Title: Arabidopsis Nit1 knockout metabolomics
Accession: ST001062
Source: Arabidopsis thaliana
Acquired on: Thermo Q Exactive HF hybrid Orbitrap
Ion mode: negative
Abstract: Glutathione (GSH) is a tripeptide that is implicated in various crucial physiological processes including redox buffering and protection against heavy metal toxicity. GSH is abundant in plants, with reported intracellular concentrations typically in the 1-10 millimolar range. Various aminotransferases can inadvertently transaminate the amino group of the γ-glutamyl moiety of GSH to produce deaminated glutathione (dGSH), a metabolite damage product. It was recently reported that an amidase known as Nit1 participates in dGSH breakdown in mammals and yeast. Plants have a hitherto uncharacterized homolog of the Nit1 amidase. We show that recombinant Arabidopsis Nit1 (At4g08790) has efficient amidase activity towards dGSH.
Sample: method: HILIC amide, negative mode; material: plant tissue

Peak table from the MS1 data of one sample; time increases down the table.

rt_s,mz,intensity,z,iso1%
322,606.123,5.1e5,1,28
322,89.023,4.8e5,-,-
323,273.026,5.8e5,1,11
323,146.965,5.1e5,-,-
323,483.273,4.0e5,1,19
323,325.114,3.9e5,1,18
323,505.258,2.2e6,1,24
323,85.028,6.8e5,-,-
323,133.013,6.2e5,-,-
324,134.894,3.4e5,-,-
324,85.028,7.1e5,-,-
324,72.992,5.4e5,-,-
324,129.038,3.3e5,-,-
324,492.104,3.2e5,-,-
325,112.987,1.2e6,-,-
325,129.018,2.5e6,-,-
325,115.002,7.1e5,-,-
326,606.123,9.1e5,1,32
326,279.037,8.3e5,1,14
326,117.018,4.0e5,-,-
326,189.033,2.3e5,-,-
326,71.012,9.5e5,-,-
326,531.100,6.1e5,-,-
326,701.135,3.7e5,-,-
326,497.168,2.4e5,1,35
327,100.932,1.3e6,-,-
327,297.119,1.2e6,1,17
327,89.023,4.9e5,-,-
328,339.091,9.5e5,1,14
328,135.044,8.8e5,-,-
328,339.048,9.5e5,-,-
328,164.047,9.3e5,1,10
328,121.028,4.9e5,-,-
328,679.153,4.3e5,1,27
328,533.167,2.8e5,1,17
329,438.998,1.5e6,1,22
329,339.096,1.0e6,-,-
329,84.769,9.5e5,-,-
329,248.080,3.8e5,2,33
329,225.066,2.5e5,-,-
329,151.025,7.1e5,-,-
330,437.040,5.2e5,-,-
330,502.016,4.6e5,-,-
330,105.514,2.2e5,-,-
331,96.959,2.8e6,-,-
331,84.768,1.7e6,-,-
331,115.002,1.5e6,-,-
331,514.019,1.3e6,-,-
331,149.023,1.2e6,-,-
331,179.071,1.0e6,-,-
331,108.515,8.3e5,-,-
331,108.518,4.6e5,-,-
331,85.019,3.1e5,-,-
331,457.972,2.6e5,-,-
331,516.015,2.2e5,-,-
331,444.100,4.6e5,-,-
331,438.052,3.6e5,-,-
332,114.030,4.1e5,-,-
333,234.041,2.1e6,1,9
333,135.044,1.6e6,1,7
333,115.002,1.5e6,-,-
333,339.053,8.8e5,-,-
333,338.964,5.3e5,-,-
333,701.135,5.0e5,1,31
333,426.068,4.9e5,1,18
333,574.121,4.5e5,1,35
333,115.920,3.6e5,-,-
333,339.041,3.6e5,-,-
333,323.041,3.1e5,-,-
334,91.002,2.1e6,-,-
334,129.018,1.5e6,-,-
336,211.024,1.4e6,1,9
336,91.003,1.7e6,1,5
336,145.013,3.9e5,-,-
336,250.072,2.8e5,1,10
336,192.033,2.7e5,-,-
337,129.018,1.8e6,-,-
337,275.152,9.0e5,1,15
337,115.002,7.1e5,-,-
337,100.003,5.6e5,-,-
337,103.002,5.1e5,-,-
337,87.008,3.6e5,-,-
337,121.028,2.4e5,-,-
337,326.109,2.2e5,-,-
337,299.090,2.1e5,-,-
338,351.166,7.4e5,1,16
338,489.152,2.2e5,-,-
339,99.008,2.1e6,-,-
339,116.927,6.1e5,-,-
339,535.146,2.7e5,1,25
339,537.199,2.3e5,1,30
340,508.099,1.3e6,1,17
340,116.927,6.2e5,-,-
340,408.043,3.1e5,1,17
340,297.119,2.7e5,-,-
341,347.026,3.4e5,1,16
341,146.965,3.4e5,-,-
341,100.003,5.3e5,-,-
341,85.028,5.0e5,-,-
341,229.997,2.2e5,-,-
341,464.279,1.5e6,1,24
341,306.962,8.2e5,1,5
341,341.124,7.7e5,-,-
341,457.208,3.4e5,1,22
341,101.023,3.1e5,-,-
341,206.049,2.7e5,-,-
341,407.110,2.4e5,1,20
341,208.985,2.3e5,-,-
342,411.203,2.1e5,1,29
342,100.932,1.2e6,-,-
342,257.819,3.2e5,-,-
342,241.899,2.6e5,-,-
342,353.859,2.3e5,-,-
343,214.880,8.9e5,-,-
343,255.822,3.1e5,-,-
343,216.877,2.6e5,-,-
343,187.860,1.4e6,-,-
344,212.056,2.3e5,-,-
344,197.807,1.5e6,-,-
344,134.894,1.1e6,-,-
344,320.959,7.5e5,-,-
344,194.927,5.7e5,-,-
344,241.002,5.3e5,-,-
344,105.262,3.7e5,-,-
344,136.891,3.5e5,-,-
344,98.955,3.0e5,-,-
344,430.760,2.7e5,-,-
345,105.011,2.7e6,-,-
345,100.932,1.7e6,-,-
345,105.014,1.5e6,-,-
345,424.038,1.2e6,1,17
345,95.951,3.7e5,-,-
345,74.989,3.2e5,-,-
345,95.949,2.7e5,-,-
345,422.423,2.3e5,-,-
345,223.028,2.3e5,-,-
345,841.102,3.2e6,1,30
345,518.013,4.8e5,-,-
345,105.510,3.8e5,-,-
345,463.936,3.2e5,-,-
345,422.009,2.5e5,-,-
345,465.934,2.3e5,-,-
345,105.513,2.3e5,-,-
346,195.810,1.2e6,-,-
346,189.857,8.0e5,-,-
346,160.841,6.8e5,-,-
346,199.804,6.5e5,-,-
346,162.838,6.5e5,-,-
346,315.885,5.9e5,-,-
346,452.019,5.4e5,-,-
346,178.036,5.0e5,-,-
346,501.912,4.8e5,-,-
346,115.920,4.8e5,-,-
346,317.881,4.0e5,-,-
346,519.971,3.2e5,1,19
346,351.862,3.1e5,-,-
346,135.011,2.7e5,-,-
346,173.925,2.6e5,-,-
346,129.935,2.4e5,-,-
346,91.002,2.2e6,-,-
346,257.819,2.2e5,-,-
348,309.062,8.5e5,1,16
348,96.959,8.1e5,-,-
348,145.013,6.4e5,1,3
348,147.065,5.3e5,-,-
348,349.151,4.3e5,1,22
348,85.028,4.3e5,-,-
348,292.031,3.5e5,-,-
348,404.070,3.0e5,-,-
348,593.152,2.2e5,-,-
348,855.504,2.2e5,-,-
348,236.005,3.0e6,-,-
348,833.520,1.6e6,1,44
348,195.029,1.3e6,1,11
348,431.120,8.1e5,1,18
348,387.079,7.7e5,1,13
348,385.114,5.5e5,1,20
348,831.505,1.8e6,1,45
348,63.503,2.4e5,-,-
349,133.050,5.8e5,-,-
349,132.867,4.4e5,-,-
349,72.992,4.0e5,-,-
349,101.023,3.8e5,-,-
349,116.927,6.6e5,-,-
349,94.980,4.4e5,-,-
349,237.025,2.9e5,-,-
349,221.118,2.8e5,-,-
350,487.125,3.2e6,1,25
350,100.003,5.1e5,-,-
350,347.026,3.6e5,-,-
350,112.984,3.5e5,1,13
350,679.153,3.0e5,1,30
350,129.018,2.4e6,-,-
350,498.162,2.1e6,1,25
350,544.168,2.1e6,1,25
350,133.013,1.5e6,-,-
350,534.139,4.7e5,-,-
350,115.002,3.7e5,-,-
350,199.805,2.9e5,-,-
351,561.158,1.5e6,1,23
